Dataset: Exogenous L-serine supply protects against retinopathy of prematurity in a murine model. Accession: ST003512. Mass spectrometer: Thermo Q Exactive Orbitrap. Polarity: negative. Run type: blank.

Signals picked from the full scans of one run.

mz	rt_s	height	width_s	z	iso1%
149.045	1491	7.0e3	19	-	-
172.916	1492	2.4e4	11	-	-
154.911	1497	1.1e4	18	-	-
93.000	1498	5.4e3	83	-	-
154.981	1502	1.1e4	28	-	-
76.981	1502	9.6e3	28	-	-
119.039	1502	8.5e3	28	-	-
94.962	1503	3.4e4	5	-	-
176.928	1503	2.5e4	229	-	-
118.992	1506	8.7e3	28	-	-
149.045	1508	5.8e3	14	-	-
94.996	1510	3.4e4	12	-	-
172.997	1510	1.8e4	12	-	-
216.920	1512	1.6e4	103	-	-
121.020	1512	6.4e3	87	-	-
121.998	1512	5.2e3	128	-	-
177.077	1513	6.4e3	14	-	-
74.993	1513	6.0e3	28	-	-
88.488	1513	5.7e3	85	-	-
172.916	1514	2.6e4	22	-	-
175.061	1514	7.1e3	15	-	-
147.028	1516	8.3e3	15	-	-
187.061	1516	7.1e3	11	-	-
78.384	1516	6.2e3	55	-	-
76.981	1519	1.0e4	19	-	-
116.898	1519	5.5e3	21	-	-
120.019	1520	2.8e4	99	-	-
172.998	1520	2.3e4	18	-	-
154.981	1520	1.2e4	21	-	-
134.046	1520	7.5e3	41	-	-
94.962	1521	3.2e4	8	-	-
180.990	1523	6.8e3	24	-	-
288.885	1523	6.2e3	19	-	-
93.000	1523	5.3e3	78	-	-
172.915	1524	2.6e4	11	-	-
185.110	1524	5.3e3	17	-	-
173.960	1526	7.2e3	39	-	-
121.020	1526	6.2e3	10	-	-
189.077	1527	7.8e3	36	-	-
88.488	1527	5.8e3	68	-	-
76.957	1528	8.6e3	19	-	-
134.865	1531	5.5e3	15	-	-
196.934	1532	1.5e4	19	-	-
149.045	1532	5.8e3	14	-	-
154.911	1534	1.3e4	19	-	-
262.918	1534	5.8e3	121	-	-
76.981	1537	9.9e3	15	-	-
78.384	1537	6.1e3	36	-	-
258.968	1538	5.4e3	123	-	-
200.943	1539	8.7e3	37	-	-
121.039	1539	7.8e3	11	-	-
149.045	1539	6.2e3	10	-	-
316.868	1539	5.9e3	11	-	-
276.887	1539	5.7e3	59	-	-
118.992	1541	9.5e3	70	-	-
88.488	1541	5.6e3	63	-	-
116.024	1542	5.1e3	48	-	-
94.996	1545	3.3e4	11	-	-
216.920	1545	1.5e4	32	-	-
175.061	1545	6.9e3	29	-	-
224.802	1550	5.5e3	109	-	-
268.996	1550	5.3e3	80	-	-
172.915	1552	2.5e4	7	-	-
173.960	1552	8.2e3	55	-	-
78.384	1553	7.2e3	25	-	-
119.039	1556	8.7e3	26	-	-
154.980	1561	1.1e4	59	-	-
78.384	1563	5.6e3	45	-	-
136.935	1564	1.8e4	45	-	-
74.992	1564	5.9e3	19	-	-
154.912	1565	1.2e4	43	-	-
118.992	1565	8.7e3	15	-	-
258.880	1565	7.5e3	59	-	-
149.045	1565	7.0e3	12	-	-
216.088	1565	5.5e3	18	-	-
196.934	1567	1.7e4	94	-	-
175.960	1567	5.8e3	89	-	-
144.055	1570	5.7e3	36	-	-
94.962	1571	3.3e4	10	-	-
295.886	1571	5.5e3	34	-	-
157.050	1572	1.0e4	43	-	-
119.023	1572	6.6e3	21	-	-
149.045	1572	6.4e3	8	-	-
97.039	1572	6.2e3	17	-	-
296.882	1572	5.9e3	37	-	-
175.061	1574	7.4e3	10	-	-
150.066	1575	1.3e4	22	-	-
149.045	1575	7.5e3	23	-	-
120.019	1577	2.5e4	16	-	-
180.990	1577	7.0e3	104	-	-
84.705	1577	6.5e3	116	-	-
207.011	1578	5.3e3	41	-	-
134.045	1581	7.6e3	10	-	-
216.920	1583	1.9e4	30	-	-
172.997	1585	2.2e4	27	-	-
88.488	1586	5.6e3	62	-	-
293.174	1586	5.5e3	16	-	-
246.957	1586	5.3e3	134	-	-
205.070	1586	5.2e3	33	-	-
78.384	1587	6.9e3	25	-	-
76.957	1589	1.1e4	58	-	-
134.045	1592	7.4e3	12	-	-
175.061	1593	5.7e3	14	-	-
88.489	1593	5.5e3	27	-	-
120.019	1596	2.6e4	19	-	-
499.148	1596	6.2e3	36	-	-
172.998	1597	2.4e4	59	-	-
154.981	1597	1.3e4	74	-	-
88.488	1597	5.8e3	48	-	-
178.982	1600	3.4e4	140	-	-
78.384	1601	7.4e3	38	-	-
274.879	1604	7.7e3	58	-	-
119.040	1604	6.8e3	12	-	-
76.981	1605	1.0e4	14	-	-
268.996	1605	5.7e3	22	-	-
94.995	1607	3.0e4	8	-	-
173.960	1607	9.5e3	23	-	-
154.982	1608	1.1e4	11	-	-
216.920	1609	1.6e4	26	-	-
84.706	1611	6.3e3	37	-	-
168.004	1614	1.3e4	10	-	-
118.941	1614	1.0e4	7	-	-
139.997	1614	6.5e3	22	-	-
282.854	1614	5.1e3	32	-	-
78.384	1615	6.5e3	36	-	-
134.042	1615	5.1e3	88	-	-
74.989	1616	5.3e3	21	-	-
216.920	1618	1.6e4	14	-	-
136.935	1619	2.2e4	30	-	-
69.917	1619	5.7e3	67	-	-
110.023	1620	5.4e3	55	-	-
172.916	1622	2.4e4	16	-	-
118.992	1622	7.1e3	14	-	-
115.002	1622	6.2e3	114	-	-
246.957	1622	5.1e3	93	-	-
118.992	1625	9.3e3	44	-	-
149.045	1625	6.3e3	16	-	-
175.061	1626	1.0e4	21	-	-
278.921	1626	5.8e3	107	-	-
136.935	1629	2.0e4	22	-	-
430.834	1629	5.6e3	14	-	-
120.019	1630	2.6e4	45	-	-
78.384	1630	7.4e3	23	-	-
131.035	1631	1.5e4	25	-	-
161.045	1631	5.4e3	11	-	-
172.915	1633	2.9e4	15	-	-
216.920	1634	1.6e4	11	-	-
221.943	1636	5.5e3	87	-	-
175.061	1637	7.9e3	7	-	-
179.982	1637	5.4e3	190	-	-
149.045	1638	7.4e3	15	-	-
161.045	1638	5.6e3	15	-	-
196.934	1640	1.6e4	129	-	-
216.920	1641	1.3e4	7	-	-
172.998	1642	2.4e4	10	-	-
154.981	1642	1.4e4	55	-	-
119.039	1642	9.1e3	26	-	-
78.384	1645	6.5e3	18	-	-
216.920	1647	1.8e4	26	-	-
190.917	1647	5.5e3	36	-	-
149.045	1648	7.9e3	8	-	-
84.705	1648	6.8e3	40	-	-
139.050	1652	5.2e3	36	-	-
148.972	1658	2.5e4	300	-	-
136.935	1658	2.2e4	34	-	-
147.028	1659	8.8e3	15	-	-
149.045	1659	8.4e3	14	-	-
236.951	1662	5.1e3	10	-	-
82.029	1664	1.1e4	66	-	-
175.061	1664	1.0e4	22	-	-
161.045	1664	6.8e3	10	-	-
221.943	1664	5.7e3	118	-	-
120.019	1666	2.7e4	16	-	-
175.953	1667	1.1e4	205	-	-
134.046	1670	8.2e3	63	-	-
118.993	1673	7.9e3	25	-	-
216.920	1675	1.8e4	16	-	-
154.911	1675	1.4e4	110	-	-
224.802	1675	5.8e3	33	-	-
84.706	1680	6.9e3	81	-	-
256.894	1680	6.1e3	184	-	-
159.066	1682	1.2e4	33	-	-
149.045	1684	1.1e4	18	-	-
161.045	1684	7.7e3	12	-	-
84.706	1684	6.5e3	45	-	-
205.071	1684	5.9e3	17	-	-
198.077	1684	5.7e3	37	-	-
76.981	1685	1.0e4	56	-	-
128.966	1685	6.0e3	84	-	-
136.935	1686	1.9e4	30	-	-
185.110	1686	5.8e3	38	-	-
191.056	1688	5.4e3	19	-	-
88.488	1688	5.3e3	67	-	-
134.034	1691	2.0e4	110	-	-
175.061	1692	1.4e4	30	-	-
161.045	1692	7.6e3	15	-	-
78.384	1693	6.4e3	48	-	-
69.916	1693	5.2e3	75	-	-
94.963	1695	3.4e4	12	-	-
172.916	1695	2.5e4	11	-	-
